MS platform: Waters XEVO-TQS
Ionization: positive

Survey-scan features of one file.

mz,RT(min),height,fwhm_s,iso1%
130.006,2.94,2.6e6,6,-
148.312,2.94,2.4e6,17,-
189.083,2.94,2.4e6,11,-
161.369,2.96,2.6e6,28,-
111.189,2.96,2.2e6,44,-
174.298,2.96,2.1e6,15,-
344.232,2.96,2.0e6,21,-
227.422,2.96,1.9e6,11,-
343.719,2.96,1.9e6,12,-
189.019,2.96,1.9e6,6,-
161.753,2.96,1.8e6,17,-
189.851,2.96,1.8e6,9,-
131.863,2.96,1.8e6,9,-
159.961,2.96,1.6e6,11,-
216.733,2.97,3.5e6,66,-
111.125,2.97,2.5e6,9,-
120.790,2.97,2.3e6,66,-
129.622,2.97,2.2e6,13,-
146.392,2.97,2.2e6,8,-
122.198,2.97,1.8e6,24,-
139.671,2.97,1.8e6,15,-
278.370,2.97,1.6e6,11,-
128.086,2.99,3.6e6,10,-
192.155,2.99,3.0e6,74,-
227.358,2.99,2.4e6,31,-
139.991,2.99,2.3e6,16,-
159.833,2.99,2.2e6,10,-
178.714,2.99,2.2e6,15,-
192.859,2.99,2.1e6,13,-
130.070,2.99,2.1e6,10,-
140.119,2.99,2.0e6,16,-
131.799,2.99,1.8e6,10,-
138.583,3.01,3.4e6,7,-
344.040,3.01,2.9e6,20,-
217.053,3.01,2.9e6,72,-
202.524,3.01,2.8e6,5,-
138.519,3.01,2.3e6,19,-
137.943,3.01,1.8e6,17,-
388.395,3.01,1.7e6,9,-
189.979,3.01,1.7e6,6,-
137.431,3.01,1.5e6,14,-
173.338,3.02,2.4e6,13,-
256.993,3.02,2.3e6,18,-
216.605,3.02,2.1e6,36,-
282.915,3.02,2.0e6,12,-
218.333,3.04,2.3e6,17,-
120.662,3.04,2.1e6,21,-
138.647,3.04,2.0e6,27,-
343.848,3.04,2.0e6,7,-
161.561,3.04,1.9e6,13,-
181.146,3.04,1.4e6,7,-
176.090,3.06,3.3e6,28,-
175.642,3.06,3.2e6,99,-
180.698,3.06,3.1e6,21,-
178.202,3.06,2.3e6,16,-
139.607,3.06,2.1e6,6,-
161.689,3.06,1.8e6,8,-
177.818,3.06,1.8e6,11,-
256.801,3.07,2.7e6,5,-
124.886,3.07,2.5e6,7,-
147.224,3.07,2.3e6,40,-
120.726,3.07,2.2e6,18,-
159.577,3.07,2.2e6,17,-
127.638,3.09,3.3e6,14,-
138.711,3.09,3.3e6,30,-
256.673,3.09,3.2e6,52,-
175.770,3.09,2.4e6,42,-
203.228,3.09,1.8e6,16,-
129.558,3.09,1.6e6,8,-
129.046,3.09,1.5e6,5,-
388.011,3.11,3.2e6,47,-
132.439,3.11,2.5e6,9,-
184.219,3.11,2.1e6,17,-
142.679,3.11,2.0e6,15,-
189.339,3.11,1.8e6,10,-
217.693,3.11,1.8e6,10,-
256.609,3.11,1.7e6,8,-
162.009,3.12,2.7e6,9,-
179.162,3.12,2.3e6,9,-
183.963,3.12,2.2e6,31,-
191.515,3.12,2.1e6,16,-
343.976,3.12,2.1e6,8,-
139.223,3.12,2.1e6,9,-
178.906,3.12,2.0e6,40,-
344.296,3.12,1.8e6,12,-
300.068,3.12,1.6e6,7,-
178.138,3.14,2.6e6,10,-
163.993,3.14,2.1e6,13,-
343.719,3.14,1.9e6,6,-
128.086,3.14,1.9e6,6,-
279.266,3.16,2.5e6,14,-
134.423,3.16,2.3e6,28,-
121.878,3.16,2.1e6,16,-
130.006,3.16,2.0e6,10,-
176.218,3.16,2.0e6,22,-
138.583,3.16,2.0e6,5,-
120.278,3.16,1.9e6,5,-
125.014,3.16,1.8e6,17,-
190.107,3.16,1.7e6,8,-
189.211,3.16,1.5e6,15,-
387.563,3.17,3.0e6,33,-
134.359,3.17,2.2e6,13,-
110.997,3.19,2.8e6,13,-
218.333,3.19,2.8e6,17,-
216.925,3.19,2.3e6,24,-
256.545,3.19,1.8e6,4,-
180.570,3.19,1.4e6,6,-
189.403,3.21,2.3e6,8,-
110.933,3.21,2.2e6,10,-
161.433,3.21,2.1e6,45,-
183.771,3.21,2.0e6,11,-
159.385,3.21,1.9e6,7,-
162.073,3.21,1.9e6,17,-
278.370,3.21,1.8e6,9,-
132.823,3.22,3.7e6,126,-
139.095,3.22,3.0e6,90,-
177.370,3.22,2.9e6,10,-
132.503,3.22,2.7e6,8,-
175.514,3.22,2.4e6,9,-
163.865,3.22,1.9e6,15,-
138.775,3.22,1.9e6,6,-
142.999,3.22,1.9e6,13,-
127.830,3.24,3.8e6,56,-
256.353,3.24,3.1e6,5,-
137.879,3.24,2.9e6,37,-
110.613,3.24,2.6e6,15,-
142.551,3.24,2.3e6,12,-
181.146,3.24,2.2e6,20,-
127.510,3.24,1.9e6,7,-
189.787,3.24,1.8e6,14,-
178.778,3.24,1.8e6,11,-
131.351,3.26,2.7e6,32,-
142.871,3.26,2.5e6,27,-
256.737,3.26,2.1e6,6,-
217.117,3.26,2.1e6,38,-
387.819,3.28,3.5e6,28,-
203.036,3.28,2.9e6,70,-
138.967,3.28,2.8e6,45,-
122.070,3.28,2.3e6,80,-
130.262,3.28,2.1e6,15,-
117.269,3.28,1.9e6,8,-
180.442,3.28,1.9e6,7,-
162.137,3.29,2.7e6,28,-
129.942,3.29,2.6e6,22,-
176.154,3.29,2.5e6,40,-
111.125,3.29,2.2e6,26,-
261.025,3.29,2.1e6,14,-
173.658,3.31,3.1e6,48,-
121.750,3.31,2.7e6,10,-
216.669,3.31,2.7e6,49,-
120.790,3.31,2.6e6,12,-
177.690,3.31,2.4e6,37,-
343.848,3.31,2.3e6,7,-
132.439,3.31,1.5e6,5,-
202.588,3.33,2.2e6,7,-
122.198,3.33,2.1e6,13,-
132.375,3.33,1.8e6,9,-
127.958,3.34,3.1e6,95,-
216.989,3.34,2.9e6,53,-
138.007,3.34,2.8e6,18,-
388.459,3.34,2.5e6,7,-
121.110,3.34,2.5e6,16,-
110.741,3.34,2.0e6,10,-
121.686,3.34,2.0e6,7,-
174.298,3.34,1.9e6,7,-
124.950,3.34,1.8e6,8,-
388.139,3.36,3.6e6,13,-
388.331,3.36,2.7e6,33,-
194.716,3.36,2.6e6,14,-
121.046,3.36,2.6e6,14,-
256.801,3.36,2.1e6,13,-
162.009,3.36,2.0e6,6,-
203.932,3.36,1.9e6,7,-
387.947,3.38,3.3e6,22,-
110.805,3.38,2.4e6,21,-
176.282,3.38,2.4e6,16,-
130.198,3.38,2.3e6,24,-
129.750,3.38,2.3e6,5,-
181.211,3.38,2.2e6,31,-
110.677,3.38,1.7e6,7,-
387.755,3.39,3.1e6,35,-
179.034,3.39,2.7e6,10,-
130.070,3.39,2.7e6,24,-
387.627,3.39,2.7e6,40,-
137.943,3.39,2.7e6,8,-
164.057,3.39,2.4e6,13,-
120.662,3.39,2.1e6,6,-
131.863,3.39,2.0e6,13,-
149.464,3.39,1.7e6,5,-
125.078,3.39,1.6e6,11,-
388.395,3.41,2.7e6,22,-
184.027,3.41,2.6e6,11,-
161.561,3.41,2.4e6,7,-
119.446,3.41,1.8e6,23,-
388.267,3.43,3.5e6,29,-
388.075,3.43,3.5e6,32,-
189.979,3.43,2.3e6,10,-
130.262,3.43,2.3e6,5,-
387.883,3.44,3.7e6,28,-
226.718,3.44,3.6e6,16,-
